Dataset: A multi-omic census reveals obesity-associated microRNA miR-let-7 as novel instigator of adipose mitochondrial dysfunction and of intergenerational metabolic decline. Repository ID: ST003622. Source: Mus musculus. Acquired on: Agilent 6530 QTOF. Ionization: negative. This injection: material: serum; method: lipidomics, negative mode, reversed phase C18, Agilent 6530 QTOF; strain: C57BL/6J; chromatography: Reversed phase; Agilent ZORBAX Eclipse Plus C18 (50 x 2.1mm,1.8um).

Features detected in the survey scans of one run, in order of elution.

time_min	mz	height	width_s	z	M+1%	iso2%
1.88	301.004	2.1e3	10	-	-	-
1.88	358.294	2.0e3	7	-	-	-
1.88	1187.742	1.8e3	7	1	85	33
1.88	283.031	1.6e3	9	-	-	-
1.88	391.243	1.6e3	9	-	-	-
1.88	1269.749	1.5e3	6	1	71	-
1.88	375.178	1.3e3	12	-	-	-
1.88	419.256	1.1e3	4	-	-	-
1.89	306.025	1.9e3	26	-	-	-
1.89	179.011	1.2e3	16	-	-	-
1.90	155.002	2.3e3	37	-	-	-
1.90	904.370	2.1e3	9	-	-	-
1.90	333.203	1.7e3	7	1	30	-
1.90	482.150	1.3e3	13	-	-	-
1.91	253.030	1.8e3	18	-	-	-
1.91	910.390	1.6e3	12	1	41	-
1.91	762.354	1.2e3	12	-	-	-
1.91	431.180	1.1e3	5	-	-	-
1.92	225.001	3.1e3	5	-	-	-
1.92	643.385	1.5e3	11	-	-	-
1.92	209.003	1.2e3	27	-	-	-
1.93	335.033	1.5e3	37	-	-	-
1.93	359.002	1.2e3	10	-	-	-
1.93	195.992	1.2e3	43	-	-	-
1.93	345.069	1.2e3	11	-	-	-
1.93	221.019	2.5e3	19	-	-	-
1.93	217.121	2.2e3	7	-	-	-
1.93	195.083	1.7e3	12	-	-	-
1.94	437.288	2.7e3	8	1	35	-
1.94	461.291	1.8e3	6	-	-	-
1.95	401.134	2.0e3	37	-	-	-
1.95	511.361	1.5e3	8	-	-	-
1.96	239.200	2.2e3	13	-	-	-
1.96	101.001	1.9e3	22	-	-	-
1.96	388.028	1.1e3	40	-	-	-
1.97	299.198	2.3e3	6	-	-	-
1.97	197.964	1.1e3	2	-	-	-
1.97	293.045	1.1e3	17	-	-	-
1.98	562.312	3.0e3	7	1	40	17
2.00	337.225	1.3e3	2	-	-	-
2.00	269.087	1.1e3	3	-	-	-
2.01	197.048	1.8e3	14	-	-	-
2.01	500.176	1.3e3	52	-	-	-
2.01	202.026	1.2e3	3	-	-	-
2.01	223.141	1.2e3	4	-	-	-
2.02	482.150	1.1e3	14	-	-	-
2.02	341.110	2.9e3	68	-	-	-
2.02	292.027	1.4e3	7	-	-	-
2.03	146.974	1.1e3	6	-	-	-
2.05	225.003	2.6e3	5	-	-	-
2.06	422.139	1.8e3	13	-	-	-
2.06	283.032	1.7e3	9	-	-	-
2.06	219.003	1.7e3	18	-	-	-
2.06	421.260	1.5e3	4	-	-	-
2.08	150.998	2.0e3	50	-	-	-
2.08	226.977	1.1e3	18	-	-	-
2.09	179.054	1.8e3	25	-	-	-
2.09	454.119	1.3e3	3	-	-	-
2.09	337.220	1.2e3	6	-	-	-
2.10	171.095	1.3e3	3	-	-	-
2.10	417.032	1.1e3	38	-	-	-
2.12	339.213	1.1e3	4	-	-	-
2.12	385.188	2.7e3	6	-	-	-
2.12	276.991	2.4e3	9	-	-	-
2.12	555.212	2.0e3	6	1	26	-
2.12	197.047	1.7e3	14	-	-	-
2.12	631.202	1.3e3	7	-	-	-
2.12	202.030	1.1e3	22	-	-	-
2.13	225.005	2.3e3	10	-	-	-
2.13	549.196	1.3e3	6	-	-	-
2.13	377.091	1.1e3	21	-	-	-
2.14	363.174	1.8e3	7	-	-	-
2.14	305.213	1.7e3	12	-	-	-
2.14	187.094	1.2e3	9	-	-	-
2.14	325.181	1.2e3	11	-	-	-
2.14	543.295	1.2e3	7	-	-	-
2.14	599.357	1.1e3	11	1	52	-
2.15	312.176	1.6e3	7	-	-	-
2.15	467.194	1.5e3	7	-	-	-
2.15	253.032	1.2e3	12	-	-	-
2.16	203.029	1.2e3	6	-	-	-
2.17	276.991	2.2e3	12	-	-	-
2.17	384.310	1.9e3	7	-	-	-
2.17	390.291	1.1e3	17	-	-	-
2.17	423.142	1.7e3	5	-	-	-
2.17	463.290	1.1e3	8	-	-	-
2.18	538.996	1.7e3	62	-	-	-
2.18	337.221	1.3e3	11	-	-	-
2.20	253.029	1.4e3	7	-	-	-
2.22	358.995	1.3e3	13	-	-	-
2.22	305.215	1.4e3	5	-	-	-
2.23	983.010	1.9e3	18	-	-	-
2.23	520.910	1.5e3	15	-	-	-
2.23	240.975	1.1e3	29	-	-	-
2.24	132.866	1.6e3	29	-	-	-
2.25	101.933	1.2e3	26	-	-	-
2.26	197.962	2.3e3	47	-	-	-
2.26	219.002	1.4e3	9	-	-	-
2.26	217.121	2.3e3	14	-	-	-
2.26	776.511	1.3e3	7	1	59	-
2.27	299.256	1.1e3	8	-	-	-
2.28	422.142	2.1e3	7	-	-	-
2.28	435.204	1.2e3	2	-	-	-
2.29	300.008	1.6e3	43	-	-	-
2.30	413.192	1.3e3	10	-	-	-
2.30	362.193	1.2e3	8	-	-	-
2.31	523.229	1.7e3	8	-	-	-
2.31	221.010	1.4e3	8	-	-	-
2.31	375.183	1.1e3	9	-	-	-
2.31	709.019	1.4e3	30	-	-	-
2.32	401.132	1.5e3	6	-	-	-
2.32	146.970	1.5e3	20	-	-	-
2.32	448.173	1.3e3	16	-	-	-
2.33	482.151	1.3e3	28	-	-	-
2.33	442.230	1.2e3	10	-	-	-
2.33	517.205	1.1e3	10	-	-	-
2.34	555.339	1.2e3	7	-	-	-
2.34	633.033	1.1e3	28	-	-	-
2.36	376.097	2.1e3	6	-	-	-
2.36	195.084	1.3e3	13	-	-	-
2.36	372.310	1.1e3	3	-	-	-
2.37	265.213	1.5e3	5	-	-	-
2.38	101.004	1.9e3	9	-	-	-
2.38	383.219	1.5e3	8	-	-	-
2.38	311.166	1.3e3	10	-	-	-
2.41	431.173	1.1e3	5	-	-	-
2.41	403.122	1.1e3	17	-	-	-
2.42	234.976	1.3e3	9	-	-	-
2.43	597.394	2.1e3	11	-	-	-
2.43	311.171	1.9e3	3	-	-	-
2.43	639.400	1.9e3	6	1	47	-
2.43	197.050	1.4e3	11	-	-	-
2.44	693.429	2.5e3	6	-	-	-
2.44	349.206	2.1e3	6	-	-	-
2.44	471.193	1.8e3	7	-	-	-
2.44	150.997	1.6e3	60	-	-	-
2.44	283.032	1.5e3	11	-	-	-
2.44	582.232	1.1e3	8	-	-	-
2.44	325.198	1.1e3	4	-	-	-
2.45	351.194	2.7e3	7	-	-	-
2.45	365.229	2.3e3	6	1	38	-
2.45	171.098	1.8e3	22	-	-	-
2.45	321.205	1.8e3	9	-	-	-
2.45	739.217	1.6e3	9	-	-	-
2.45	433.203	1.5e3	7	-	-	-
2.45	687.412	1.4e3	4	1	56	-
2.45	742.510	1.2e3	5	-	-	-
2.45	219.001	1.2e3	12	-	-	-
2.45	769.415	1.1e3	6	1	48	-
2.45	410.323	1.1e3	9	-	-	-
2.45	623.290	1.1e3	6	-	-	-
2.46	1174.219	1.7e3	6	1	48	-
2.46	447.222	1.1e3	4	-	-	-
2.46	403.119	1.1e3	16	-	-	-
2.46	663.230	1.8e3	8	1	30	-
2.46	401.132	1.7e3	17	-	-	-
2.46	775.431	1.5e3	7	1	65	-
2.46	687.405	1.4e3	6	-	-	-
2.46	339.198	1.3e3	15	-	-	-
2.46	403.202	1.2e3	6	-	-	-
2.46	851.421	1.2e3	6	-	-	-
2.46	447.231	1.2e3	4	-	-	-
2.46	485.206	1.2e3	9	-	-	-
2.46	477.236	1.1e3	5	-	-	-
2.47	577.316	3.0e3	8	-	-	-
2.47	741.507	2.1e3	6	-	-	-
2.47	711.314	1.7e3	9	1	41	-
2.47	821.222	1.2e3	12	-	-	-
2.48	629.311	3.0e3	9	1	33	-
2.48	311.170	2.1e3	20	-	-	-
2.48	953.595	1.1e3	7	-	-	-
2.48	375.181	1.1e3	6	-	-	-
2.49	468.306	2.9e3	7	-	-	-
2.49	630.313	1.3e3	8	-	-	-
2.49	585.346	1.2e3	12	-	-	-
2.49	578.328	1.1e3	10	-	-	-
2.49	171.133	1.1e3	7	-	-	-
2.50	601.279	2.1e3	9	1	32	-
2.50	352.210	1.2e3	15	-	-	-
2.51	430.159	1.3e3	10	-	-	-
2.51	655.419	2.4e3	6	1	53	-
2.51	422.142	1.6e3	24	-	-	-
2.51	533.289	1.3e3	9	-	-	-
2.51	365.233	1.2e3	3	-	-	-
2.52	146.971	1.3e3	19	-	-	-
2.53	464.310	1.3e3	7	-	-	-
2.54	381.232	1.3e3	4	-	-	-
2.55	441.246	1.5e3	6	-	-	-
2.55	217.163	1.1e3	6	-	-	-
2.55	374.991	2.3e3	31	-	-	-
2.55	225.004	2.2e3	7	-	-	-
2.55	305.214	1.7e3	20	-	-	-
2.55	373.010	1.3e3	18	-	-	-
2.55	447.207	1.1e3	7	-	-	-
2.56	703.002	1.3e3	16	-	-	-
2.57	138.019	1.7e3	111	-	-	-
2.57	226.980	1.2e3	7	-	-	-
2.58	551.029	1.7e3	19	-	-	-
2.58	456.993	1.6e3	29	-	-	-
2.58	179.055	1.5e3	17	-	-	-
